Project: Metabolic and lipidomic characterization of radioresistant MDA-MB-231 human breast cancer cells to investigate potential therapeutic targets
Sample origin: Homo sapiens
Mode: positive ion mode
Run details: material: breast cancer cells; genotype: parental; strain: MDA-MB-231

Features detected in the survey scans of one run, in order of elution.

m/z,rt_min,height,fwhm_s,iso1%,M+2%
810.8,1.87,2.5e4,4,-,-
611.3,1.87,2.5e4,3,-,-
795.8,1.87,2.0e4,3,-,-
750.2,1.87,2.5e4,1,-,-
607.9,1.87,2.2e4,5,-,-
895.5,1.87,2.0e4,1,-,-
836.2,1.87,1.8e4,4,-,-
818.3,1.87,3.2e4,1,-,-
706.6,1.87,2.3e4,3,-,-
896.2,1.87,2.1e4,2,-,-
579.6,1.87,2.1e4,4,-,-
592.2,1.87,1.9e4,4,-,-
816.1,1.87,3.3e4,1,-,-
799.9,1.87,2.8e4,3,-,-
1042.0,1.87,2.7e4,3,-,-
537.4,1.87,2.3e4,2,-,-
579.5,1.87,2.1e4,1,-,-
776.6,1.87,2.0e4,6,-,-
825.8,1.87,1.9e4,11,-,-
1008.4,1.87,1.8e4,5,-,-
814.7,1.87,2.3e4,2,-,-
593.8,1.87,2.3e4,7,-,-
825.6,1.88,2.6e4,1,-,-
537.2,1.88,2.3e4,4,-,-
792.5,1.88,2.2e4,4,-,-
987.3,1.88,2.1e4,4,-,-
763.0,1.88,2.0e4,2,65,-
562.6,1.88,2.0e4,2,-,-
1036.2,1.88,1.8e4,1,-,-
599.2,1.88,1.7e4,5,-,-
685.2,1.88,1.7e4,7,-,-
1033.3,1.88,1.7e4,5,-,-
830.9,1.88,1.8e4,2,-,-
1169.7,1.88,2.6e4,1,-,-
808.8,1.88,2.4e4,3,-,-
815.7,1.88,2.3e4,14,-,-
575.6,1.88,2.0e4,3,-,-
791.3,1.88,1.9e4,1,-,-
759.2,1.88,3.8e4,13,-,-
594.7,1.88,3.5e4,4,-,-
592.6,1.88,3.3e4,3,-,-
480.6,1.88,1.9e4,3,-,-
805.6,1.88,1.9e4,2,-,-
843.1,1.88,1.9e4,6,65,-
808.5,1.89,3.4e4,6,-,-
612.9,1.89,1.8e4,6,-,-
721.3,1.89,2.9e4,4,-,-
817.3,1.89,2.7e4,3,-,-
1168.3,1.89,2.5e4,7,-,-
1168.0,1.89,2.0e4,2,-,-
763.3,1.89,1.8e4,4,-,-
744.6,1.89,1.8e4,5,71,-
718.6,1.89,2.7e4,3,66,-
735.6,1.89,2.1e4,4,-,-
685.2,1.89,1.8e4,3,-,-
944.3,1.89,1.8e4,2,-,-
609.4,1.89,1.8e4,5,-,-
627.0,1.89,2.6e4,4,44,-
746.2,1.89,2.5e4,2,-,-
1039.5,1.89,2.0e4,4,-,-
748.6,1.89,2.4e4,8,-,-
508.7,1.89,2.4e4,5,-,-
813.7,1.89,2.1e4,7,-,-
843.4,1.89,1.9e4,4,-,-
1042.9,1.89,1.8e4,3,-,-
576.0,1.89,1.8e4,9,-,-
1084.9,1.90,1.8e4,7,-,-
598.8,1.90,1.7e4,8,-,-
593.2,1.90,2.8e4,4,-,-
616.7,1.90,2.1e4,10,-,-
824.6,1.90,2.1e4,1,-,-
609.7,1.90,2.1e4,5,-,-
835.3,1.90,2.1e4,2,-,-
896.7,1.90,2.0e4,3,-,-
945.0,1.90,1.8e4,7,-,-
758.2,1.90,3.1e4,3,-,-
1039.7,1.90,2.0e4,9,-,-
816.2,1.90,1.7e4,1,-,-
818.3,1.90,3.4e4,2,-,-
824.7,1.90,2.1e4,4,-,-
1157.7,1.90,1.8e4,2,-,-
752.4,1.90,1.7e4,3,-,-
718.5,1.90,2.7e4,3,-,-
896.2,1.90,2.4e4,3,-,-
783.8,1.90,1.9e4,5,-,-
592.3,1.90,1.7e4,3,-,-
594.4,1.91,3.7e4,3,-,-
531.8,1.91,2.8e4,3,-,-
613.0,1.91,2.2e4,4,-,-
614.0,1.91,1.7e4,1,-,-
794.5,1.91,2.6e4,3,80,-
612.2,1.91,2.0e4,1,-,-
704.5,1.91,1.8e4,4,-,-
1035.9,1.91,2.8e4,6,-,-
798.5,1.91,2.1e4,7,-,-
811.6,1.91,2.4e4,3,-,-
823.2,1.91,2.3e4,7,-,-
1008.8,1.91,2.1e4,1,-,-
1015.2,1.91,1.9e4,6,-,-
719.7,1.91,1.9e4,6,-,-
1086.1,1.91,1.8e4,2,-,-
762.5,1.91,3.4e4,5,-,-
1074.6,1.91,2.3e4,1,-,-
769.4,1.91,1.7e4,5,-,-
805.3,1.92,2.7e4,1,-,-
840.4,1.92,1.8e4,4,-,-
703.4,1.92,2.5e4,4,-,-
614.5,1.92,1.9e4,3,-,-
791.3,1.92,2.2e4,5,-,-
894.7,1.92,1.8e4,6,-,-
1017.3,1.92,1.7e4,1,-,-
563.9,1.92,2.7e4,4,-,-
1008.9,1.92,2.6e4,1,-,-
1035.4,1.92,2.2e4,1,-,-
744.4,1.92,1.8e4,3,-,-
796.6,1.93,2.5e4,4,-,-
734.8,1.93,2.7e4,1,-,-
782.1,1.93,2.3e4,6,-,-
594.4,1.93,3.6e4,3,-,-
759.7,1.93,3.1e4,4,-,-
768.5,1.93,2.8e4,7,-,-
828.7,1.93,1.9e4,2,-,-
796.0,1.93,1.9e4,2,-,-
1056.7,1.93,1.8e4,4,-,-
754.6,1.93,1.8e4,1,-,-
585.3,1.93,1.9e4,1,-,-
744.6,1.93,1.8e4,4,-,-
799.5,1.94,2.4e4,4,-,-
815.5,1.94,2.0e4,2,-,-
675.9,1.94,2.0e4,2,-,-
616.5,1.94,1.7e4,3,-,-
595.5,1.94,2.7e4,5,-,-
833.5,1.94,2.7e4,2,-,-
810.3,1.94,1.9e4,3,-,-
680.9,1.94,1.8e4,1,-,-
794.5,1.94,2.1e4,2,-,-
1062.0,1.94,1.8e4,6,55,-
1042.4,1.94,1.7e4,1,-,-
799.2,1.94,1.9e4,5,-,-
768.2,1.94,1.9e4,1,-,-
585.6,1.94,1.7e4,1,-,-
595.1,1.95,3.4e4,8,-,-
707.7,1.95,1.7e4,5,-,-
808.6,1.95,3.3e4,5,-,-
718.4,1.95,2.4e4,6,-,-
612.8,1.95,1.9e4,2,-,-
734.1,1.95,1.8e4,1,-,-
748.5,1.95,2.5e4,4,-,-
564.7,1.95,1.9e4,5,-,-
1071.9,1.95,1.9e4,2,-,-
1027.4,1.95,1.7e4,3,-,-
592.9,1.95,2.5e4,3,-,-
596.2,1.95,2.0e4,6,-,-
626.3,1.95,1.7e4,2,-,-
1037.9,1.95,1.9e4,4,93,-
1168.5,1.95,1.8e4,1,-,-
585.2,1.96,2.4e4,7,-,-
775.1,1.96,2.0e4,7,-,-
1040.4,1.96,2.0e4,9,-,-
532.2,1.96,3.4e4,5,45,-
821.2,1.96,2.2e4,7,-,-
706.4,1.96,2.1e4,1,-,-
831.1,1.96,1.7e4,1,-,-
616.7,1.96,1.9e4,2,-,-
1041.7,1.96,1.9e4,1,54,-
1074.2,1.96,1.9e4,1,-,-
815.5,1.96,1.8e4,2,-,-
815.9,1.97,2.8e4,9,-,-
1008.7,1.97,1.9e4,2,-,-
744.6,1.97,2.9e4,1,-,-
688.2,1.97,1.7e4,1,-,-
783.9,1.97,2.9e4,2,-,-
906.1,1.97,2.6e4,1,-,-
564.6,1.97,1.9e4,2,-,-
987.6,1.97,1.7e4,1,-,-
820.4,1.98,3.5e4,3,-,-
579.8,1.98,1.9e4,8,-,-
763.5,1.98,2.0e4,6,-,-
768.7,1.98,2.4e4,1,-,-
773.1,1.98,1.9e4,5,-,-
